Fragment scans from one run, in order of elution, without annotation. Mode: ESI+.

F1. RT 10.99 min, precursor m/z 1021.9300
strong (>30%): 87.0558 115.9641 172.1071 521.2932 541.2517 624.9608 679.5646 692.8306 719.2897 743.4109 828.4268 851.8463 869.1855 892.8524 899.7604 906.2269 941.0154 946.3082 959.2240 999.8328 1012.3704 1020.3947

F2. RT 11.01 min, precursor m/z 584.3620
strong (>30%): 340.7210 358.2117 391.3264 392.2668
medium (5-30%): 249.1076 255.1415 264.2452 276.1289 292.2383 292.2862 363.1858 388.2052 390.2498 391.3407 432.1543 454.9781 465.3203 468.7068 511.3208 559.2433 563.4250 565.9210

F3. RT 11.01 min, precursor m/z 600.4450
strong (>30%): 478.1807
medium (5-30%): 84.0462 89.0692 133.0852 159.0999 169.2047 207.0294 233.0597 250.9711 267.1022 271.2198 273.1427 335.2831 418.1642 431.2612 479.1685 484.3123 517.0942 561.2901 582.5511 583.4386 584.4587

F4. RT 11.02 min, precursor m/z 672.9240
strong (>30%): 672.9312
medium (5-30%): 171.1128 195.1210 418.1596 441.7272 528.3101 530.3998 532.9866 540.4709 543.2222
weak (<5%): 127.0487 348.0964 375.3111 382.1304 385.1753 466.2379 523.2407 528.8081 605.4280 632.9500 633.4492 650.4033

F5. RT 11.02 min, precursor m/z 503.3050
strong (>30%): 89.0596 100.1165 131.0331 149.1405 235.1844 277.8007 307.2317 311.1269 315.1649 317.2133 319.1438 379.1733 380.1276 422.2183 428.2687 436.9818 442.3795 443.2937 447.2862 449.2266 449.2697 485.3560

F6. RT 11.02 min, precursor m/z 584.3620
strong (>30%): 105.0778 135.1198 164.1126 203.1240 309.2498 340.9830 349.1243 358.1935 388.1910 401.1751 461.2136 496.9427 503.3193
medium (5-30%): 178.1215 221.0861 319.2918 358.2052 439.7709 458.1248 470.3749 481.1245 531.2276

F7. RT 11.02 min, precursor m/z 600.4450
strong (>30%): 133.0885 478.1750
medium (5-30%): 59.0479 123.1210 134.0908 176.0776 177.1204 230.0383 251.9809 261.1367 300.1197 302.2808 326.1679 358.1886 424.2599 479.1937 501.2927 514.1277 555.2172 559.2800 560.9127 583.4763

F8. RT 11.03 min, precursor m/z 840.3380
strong (>30%): 840.3448
medium (5-30%): 711.2828
weak (<5%): 135.0818 281.1037 302.1121 418.9740 429.2754 453.1676 457.1960 492.2280 505.4192 592.1135 709.6852 717.9358 722.0512 722.3124 748.7711 763.7281 797.3085 799.3778 800.3315 823.8554

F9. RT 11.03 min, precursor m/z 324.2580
strong (>30%): 266.9948 267.0061 283.2585 307.2913
medium (5-30%): 57.0707 95.0850 95.0928 97.1087 99.0391 100.0413 109.1091 137.1351 143.1063 147.0907 153.0268 163.0908 183.9519 269.2674 278.1053 278.2862 280.2090 288.0770

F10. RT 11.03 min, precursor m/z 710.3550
strong (>30%): 710.3646
medium (5-30%): 197.0884 310.2798 388.2234 621.3184 670.2969
weak (<5%): 169.0865 313.1113 358.1180 391.3409 409.3632 434.2399 438.1090 442.1951 454.1427 457.2122 488.2028 553.3172 562.4095 569.3510 571.6735 676.4768

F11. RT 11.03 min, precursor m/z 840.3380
strong (>30%): 840.3359
medium (5-30%): 660.2991 681.3773 797.8309
weak (<5%): 227.0612 231.0650 277.1325 290.0717 351.2042 367.1385 453.9295 508.6734 577.6831 584.3367 625.2471 667.8608 670.8613 763.7347 778.4355 785.1734 795.7304 800.3463

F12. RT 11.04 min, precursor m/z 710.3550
strong (>30%): 710.3463
medium (5-30%): 153.1308 290.1441 347.0226 375.1360 397.1732 423.8008 436.1155 486.1545 497.5268 506.2306 557.1956 563.3773 581.1462 584.2632 597.1996 612.1602 617.3568 665.3846 669.3902 674.4597 692.4868

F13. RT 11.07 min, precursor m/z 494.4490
strong (>30%): 494.4723
weak (<5%): 494.1519

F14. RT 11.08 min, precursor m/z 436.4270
strong (>30%): 354.3747
medium (5-30%): 109.1034 149.1340 197.0436 204.2553 215.0586 243.1323 320.2955 320.3054 323.2186 350.2299 350.2397 352.1644 355.3761 379.1899 390.3539 396.2132 396.2446 396.2650 397.2122
weak (<5%): 102.0528 261.1473

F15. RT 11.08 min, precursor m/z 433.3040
strong (>30%): 135.0877 151.0808 153.0527 163.1108 168.1416 182.9945 209.0789 249.1276 258.1483 263.1956 273.1179 298.9234 299.1965 315.1403 334.7351 345.3223 351.2616 365.2231 393.2251 404.2830 415.2104 415.3110

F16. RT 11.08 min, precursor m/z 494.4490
strong (>30%): 114.0549 114.0643 117.0931 117.0991 123.1212 149.0959 182.0827 324.0114 331.3056 351.2856 351.8138 374.3583 385.1793 385.1975

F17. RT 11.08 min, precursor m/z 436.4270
strong (>30%): 354.3782
medium (5-30%): 95.0857 119.0901 143.1427 165.1650 180.1414 213.0680 240.0804 287.2034 350.2354 355.3895 359.7865 380.1589 394.2609 395.1501 395.2716 397.2501
weak (<5%): 107.0813 121.1020 149.1368 327.1134 349.1860

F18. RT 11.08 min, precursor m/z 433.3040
strong (>30%): 121.1069 149.1345 163.0738 249.0473 254.3060 293.1772 301.1976 306.2086 345.3270 352.2444 375.2983 375.3370 378.6676 383.4366 390.3436 393.2149 393.2480 415.3236 416.3481 433.2978
medium (5-30%): 140.0688 299.1344

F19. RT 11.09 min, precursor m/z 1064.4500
strong (>30%): 250.1613 422.3020 440.0865 539.2181 549.2059 557.1882 626.8536 647.4573 658.3658 677.4610 797.3151 829.2159 852.2526 853.6885 872.1818 892.7260 902.5428 935.3648 948.4820 1001.3358 1015.1670 1025.2561

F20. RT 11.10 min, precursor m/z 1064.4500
strong (>30%): 1064.4388
medium (5-30%): 566.4310 818.2673
weak (<5%): 641.1944 798.4907 799.3066 823.3935 833.7807 852.5153 915.2737 926.1288 926.7076 930.3404 940.3213 956.0836 964.0366 973.1645 981.2939 1024.9658 1024.9896 1045.7666 1046.2351

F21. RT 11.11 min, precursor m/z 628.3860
strong (>30%): 87.0473 133.0895 167.0698 263.0960 265.1060 267.1564 304.1519 313.7758 344.1993 401.1443 417.1481 425.3607 443.2449 474.3200 488.3115 512.4935 552.2963 558.9177 559.1073 586.3786 610.4306 612.4655

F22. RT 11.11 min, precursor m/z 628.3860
strong (>30%): 182.0880 193.1194 221.0766 259.1452 283.2646 343.2369 346.2047 353.1986 354.8872 373.2390 383.1526 387.1684 395.2794 404.1980 483.3373 491.9387 528.1215 570.4429 588.1962 588.2504 609.7729 611.4646

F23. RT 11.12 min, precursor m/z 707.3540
strong (>30%): 707.3527
medium (5-30%): 204.9485 503.3900 504.9813 585.7869 675.0373 684.0458
weak (<5%): 71.0867 191.0669 265.1654 307.1960 380.2163 452.7056 511.9188 521.2969 526.2768 615.4161 616.3677 621.8209 648.2483 690.6354 699.4042

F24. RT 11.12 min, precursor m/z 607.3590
strong (>30%): 138.0885 200.8616 299.0894 324.0641 343.1214 346.1851 367.1545 368.3027 389.1953 393.3169 398.1700 436.3195 451.2977 459.3591 467.3332 472.9949 517.2827 525.1181 527.2098 562.3550 567.3438 590.3482

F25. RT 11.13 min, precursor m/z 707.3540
strong (>30%): 99.1210 191.1080 192.1012 223.1790 283.2593 295.1611 344.1133 344.1965 363.1186 372.2077 403.1502 474.1870 553.2438 564.2074 603.0888 636.2905 661.4019 667.4907 688.4374
medium (5-30%): 224.9612 471.2269 613.3008

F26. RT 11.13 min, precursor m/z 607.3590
strong (>30%): 299.0927 477.3343
medium (5-30%): 169.1221 195.1197 253.1061 280.1840 322.1792 323.2006 370.9725 385.1850 433.2674 443.8170 485.2042 517.3266 525.1057 526.3264 547.3978 547.4360 549.2045 567.3170 589.5214 595.3787

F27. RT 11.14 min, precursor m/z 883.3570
strong (>30%): 883.3619
medium (5-30%): 840.3384
weak (<5%): 178.0633 205.0842 281.1040 387.1553 420.8849 455.4514 477.1845 539.2098 546.1566 572.0902 599.2025 645.2079 682.4422 711.7723 784.2222 797.3259 799.3248 820.4020 821.4131 840.8483

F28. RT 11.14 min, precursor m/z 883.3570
strong (>30%): 883.3607
weak (<5%): 68.9123 117.9671 281.1057 307.8620 337.1199 372.4163 388.2125 510.1842 539.2186 606.6503 681.3063 698.4571 712.7916 722.1922 724.0419 732.2783 779.8235 791.5078 819.7156 869.5646 881.7484

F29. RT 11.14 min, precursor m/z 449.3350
strong (>30%): 409.2049
medium (5-30%): 95.0922 143.0910 163.1082 175.1573 179.1122 185.1319 193.1299 217.1257 274.8065 331.3065 343.3419 360.3292 366.1972 367.2013 390.1847 392.1881 403.2381 413.3639 414.3443 431.3506 449.3304

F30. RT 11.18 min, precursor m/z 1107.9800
strong (>30%): 453.1867 510.3994 510.4461 511.2623 629.0755 670.2985 775.5413 790.5521 834.6806 972.3993 977.1133 989.2715 1029.4878 1043.2876 1046.8898 1064.9258 1070.2758 1073.4238 1082.2234 1091.4775 1091.7544 1098.4414

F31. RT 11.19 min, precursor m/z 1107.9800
strong (>30%): 340.1579 627.1102 674.2516 711.2814 755.3123 769.2327 865.4277 908.3814 946.0485 952.5699 996.4779 999.4998 1012.9128 1018.0764 1035.2725 1044.8795 1056.4268 1063.1016 1066.9824

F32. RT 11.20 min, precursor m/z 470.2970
strong (>30%): 105.0325 110.0752 183.0688 209.1041 213.0923 224.0843 247.1664 315.1639 337.0833 372.2824 387.1050 408.3193 411.2945 427.3109 428.3985 429.2545 429.2746 429.3199 430.2109 433.3199 434.2626 452.2969

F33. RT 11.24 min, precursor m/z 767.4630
strong (>30%): 184.0783 285.1719 293.2396 325.1185 334.2223 363.1189 397.2481 494.9991 507.2550 556.2382 607.3597 619.4164 621.2150 673.2797 675.3557 683.4720 690.2976 694.7910 722.0233 726.3663 727.0652 731.2566

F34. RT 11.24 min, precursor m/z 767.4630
strong (>30%): 89.0655 113.1151 177.1145 267.1454 268.1461 313.2652 329.1645 377.2637 391.1805 409.1523 492.1793 544.9276 550.3272 571.3129 575.7869 591.2228 623.2024 652.1266 664.2668 676.3907 703.8757 716.2770

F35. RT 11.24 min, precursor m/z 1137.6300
strong (>30%): 514.4670 522.4589 598.1357 599.1279 641.9660 720.4108 809.1512 898.5907 1102.8990 1119.5850 1129.3950 1137.6411
medium (5-30%): 518.1744 609.0736 658.3739 666.5823 768.3779 822.4586 827.8337 958.4904 1055.9777 1093.3903

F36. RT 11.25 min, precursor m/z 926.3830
strong (>30%): 926.3698
weak (<5%): 139.1085 345.1689 371.1912 453.1796 479.0436 539.2045 572.3635 649.7946 693.5487 693.8140 711.5017 738.2023 755.3002 788.3107 790.2130 791.2572 822.8092 883.3462 883.3865 885.3663 895.1984

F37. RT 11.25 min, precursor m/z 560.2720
strong (>30%): 153.0594 162.0755 205.0603 207.0999 347.2873 377.1509 408.2364 432.1915 474.3191 476.2924 502.3651 515.3832 516.2003 518.3223 519.2356 522.4431 522.4581 522.4736 523.4677 525.3438 525.8558 538.3720

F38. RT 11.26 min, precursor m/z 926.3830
strong (>30%): 926.3718
medium (5-30%): 611.6203 837.9232
weak (<5%): 224.1221 325.1309 354.1320 368.1400 494.7615 624.1691 656.0884 795.7548 797.7917 823.3787 835.1678 840.8574 845.7767 845.9335 853.3592 883.8786 893.5314 908.8149 913.0274

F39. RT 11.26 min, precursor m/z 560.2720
strong (>30%): 115.9692 221.0582 239.1458 287.1253 335.2617 345.6966 519.1080 520.3065 521.2072 522.4575 523.4604 539.3505
medium (5-30%): 203.1356 354.2477 373.2321 389.2270 417.0491 441.2776 473.4636 520.2791 520.3526 520.7687

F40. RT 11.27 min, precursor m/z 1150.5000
strong (>30%): 598.1329 793.8860 830.3617 868.9932 996.2455 1021.8977 1022.0464 1042.9752 1128.9644 1129.5984 1141.3113
medium (5-30%): 365.1060 465.2578 522.4370 782.6984 968.7718 1000.2041 1050.6543 1090.8274 1099.7567 1105.2499 1109.3108

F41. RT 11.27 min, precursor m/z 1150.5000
strong (>30%): 436.3816 555.2511 589.4152 596.3179 613.2130 627.2651 732.8563 736.8408 758.4593 768.2704 792.3500 840.0240 917.4832 937.1128 963.1010 995.3170 1016.9266 1106.0221 1106.2329 1108.9670 1128.6327 1134.6548

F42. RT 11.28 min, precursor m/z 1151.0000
strong (>30%): 269.1336 367.1390 539.2072 976.5341 991.3019 1062.4792 1108.7349 1133.5913
medium (5-30%): 493.2042 728.6098 730.1968 814.1331 902.8723 958.8661 997.4501 1055.8823 1069.2444 1105.4137 1143.1350

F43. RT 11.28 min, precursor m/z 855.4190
strong (>30%): 855.4125
medium (5-30%): 109.1133 184.0852 335.1997 540.1496 586.3312 588.1779 683.4818 735.3987 752.6953 765.3150 772.3891 773.3926 793.9289 810.2061 815.4481
weak (<5%): 467.0786 481.3188 543.9778 567.3776 684.2975 832.4593

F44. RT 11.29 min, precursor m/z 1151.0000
strong (>30%): 1150.9863
medium (5-30%): 294.2152 347.2233 367.1300 446.1549 542.1057 598.1392 633.9708 712.2899 744.4191 762.2596 827.3920 839.5563 839.7510 852.3605 902.3098 1054.8280 1080.4598 1115.1826 1129.2200 1133.5985 1145.5585

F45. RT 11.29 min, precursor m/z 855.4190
strong (>30%): 855.4258
medium (5-30%): 597.0082
weak (<5%): 185.1710 224.0593 298.2095 339.1923 365.1201 408.9289 420.3612 484.0046 624.1291 635.7545 715.4441 716.8300 734.1746 737.4765 751.2927 753.1302 774.9767 776.5838 797.3020 838.2449

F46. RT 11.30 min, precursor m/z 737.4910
strong (>30%): 737.5008
medium (5-30%): 297.1653 402.1951 416.1177 468.3843 679.4131 680.3156 688.9659
weak (<5%): 247.1796 313.2683 391.1413 426.1560 495.4058 513.3129 597.1141 656.8750 665.8922 693.3165 695.4445 705.3176 705.4034 709.7757

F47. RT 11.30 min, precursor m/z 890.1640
strong (>30%): 160.0986 217.1433 491.2845 495.2671 524.7292 604.2382 718.8054 762.5715 765.2514 869.9528
medium (5-30%): 101.0594 175.1366 365.1919 405.1437 455.1323 622.8198 654.2992 750.2778 763.0958 774.3308 826.4633 847.4050

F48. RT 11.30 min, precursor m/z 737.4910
strong (>30%): 140.0720 180.0960 242.2816 335.1076 368.2729 371.1040 395.3219 405.1334 415.2837 513.3516 515.1956 531.2494 534.2260 545.4207 582.3191 587.3857 645.6077 663.3320 675.3912 682.2054 692.4703 720.6376

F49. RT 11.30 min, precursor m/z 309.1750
strong (>30%): 80.9481 83.0851 108.9886 112.0756 123.0726 126.9753 151.0768 155.0016 164.9294 165.9197 182.1855 185.1331 208.0977 221.0761 239.0830 240.0943 241.1666 253.1412 253.1799 267.1940 275.1749 292.2071

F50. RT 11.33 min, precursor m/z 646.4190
strong (>30%): 101.1072 131.0743 252.1619 261.1453 291.1287 303.0493 329.1968 335.2236 336.2263 351.2466 369.2866 369.3055 402.1716 417.2989 479.9116 502.3575 504.3516 514.4064 585.4420 605.2971 619.2789 629.2171

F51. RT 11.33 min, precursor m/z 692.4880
strong (>30%): 551.5096 552.5031
medium (5-30%): 127.1129 144.9857 156.0540 261.1133 265.1334 301.2830 313.2696 375.3277 419.2580 453.1591 473.1706 533.1353 552.5317 553.5023 610.1906 647.1630 647.3334 664.4336 675.4718 692.4951

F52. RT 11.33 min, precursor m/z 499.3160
strong (>30%): 97.1022 109.1022 120.0705 121.1036 256.2731 279.1029 287.2504 343.2878 351.1038 404.0481 416.9929 418.3788 436.2534 439.3221 447.2757 459.2955 481.3730 481.3915
medium (5-30%): 320.7903 384.4741 426.1610 458.2542

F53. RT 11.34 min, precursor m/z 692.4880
strong (>30%): 551.5128
medium (5-30%): 138.1279 176.1163 207.0759 258.0948 268.2295 331.1970 363.2953 386.0695 407.2987 413.2962 422.1528 440.2872 552.5065 553.5263 562.8163 575.3349 621.9374 642.7733 647.2219 674.8951 692.4901

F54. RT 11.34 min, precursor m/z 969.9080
strong (>30%): 969.9025
medium (5-30%): 300.9833 367.1307 445.1735 487.2243 599.2521 599.3499 693.4356 718.7123 767.0708 798.4641 798.8405 807.6902 816.8135 821.3167 908.6658 924.0724 926.8904 936.0800
weak (<5%): 448.2120 723.4067 911.4211

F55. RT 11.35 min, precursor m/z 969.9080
strong (>30%): 969.8948
medium (5-30%): 731.6204
weak (<5%): 413.1441 549.4966 615.2816 621.1981 654.1345 734.3132 749.8467 754.8137 836.7928 840.3507 845.4029 845.9391 862.5978 872.3340 883.8616 893.1860 906.2947 927.5369 928.5631 951.9329

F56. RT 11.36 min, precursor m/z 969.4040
strong (>30%): 969.4050
medium (5-30%): 874.4233 929.5492
weak (<5%): 155.0754 275.0500 297.1442 302.1769 538.1921 607.2806 620.3187 624.4153 657.3070 696.2001 728.4504 754.3071 757.8667 825.9942 841.3353 866.0192 886.9326 951.1526 961.0443

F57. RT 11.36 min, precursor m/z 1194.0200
strong (>30%): 167.0672 580.2424 595.4188 625.3334 670.1947 711.2850 789.2778 858.1096 860.1867 888.1180 916.8007 988.5896 1003.5251 1101.5067 1141.5719 1148.4468 1148.4858 1165.5881 1177.2539

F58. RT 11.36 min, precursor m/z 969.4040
strong (>30%): 969.3924
medium (5-30%): 235.0675 322.7691 415.9426 477.3850 506.3555 539.2785 567.3268 630.1786 774.0470 822.2897 826.3961 846.7079 854.5958 924.0021

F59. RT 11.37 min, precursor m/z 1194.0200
strong (>30%): 1194.0050
medium (5-30%): 689.4616 798.4575 835.3055
weak (<5%): 245.0802 333.1243 784.5679 913.3819 933.1389 944.9398 1008.0120 1008.3400 1027.9496 1038.3365 1088.4410 1098.9375 1150.6901 1159.4825 1176.2284 1176.3281

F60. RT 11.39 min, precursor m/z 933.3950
strong (>30%): 933.3958
medium (5-30%): 156.1062 175.1230 217.0908 281.1089 303.0755 314.1939 532.4022 604.1575 620.9213 657.0965 660.3859 678.3547 687.4570 721.1735 788.7227 830.2890 842.1155 846.0141 852.9231 891.3577
weak (<5%): 596.4690

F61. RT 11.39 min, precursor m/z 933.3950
strong (>30%): 933.3900
medium (5-30%): 109.1001 175.1325 213.2010 236.0984 521.2063 587.4442 608.4927 654.9850 673.4708 678.6258 721.0699 749.2983 818.4462 851.2838 859.3057 906.6932 915.3430 916.5208 921.9854 925.9424

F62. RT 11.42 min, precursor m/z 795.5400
strong (>30%): 138.1345 180.0378 301.2304 315.1725 361.2490 386.2558 448.3463 508.1250 513.2542 552.4958 557.8715 589.6185 595.7048 616.3639 651.3737 681.3660 714.0736 735.4232 749.2403 754.3321 778.5065 778.5804

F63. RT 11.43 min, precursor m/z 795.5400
strong (>30%): 795.5411
medium (5-30%): 212.1191 334.1487 368.0390 405.3084 427.2971 437.2497 439.2707 480.4413 490.0693 500.2692 510.8576 523.0920 551.1855 553.0132 563.5055 584.3511 655.2340 663.0681 672.4969 733.8994 751.5118

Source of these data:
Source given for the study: cover crops
Preparation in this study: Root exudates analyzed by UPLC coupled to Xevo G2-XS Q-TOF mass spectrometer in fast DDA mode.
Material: root exudate
Data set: CoverCrop RootExudates LCMS/MS DDA
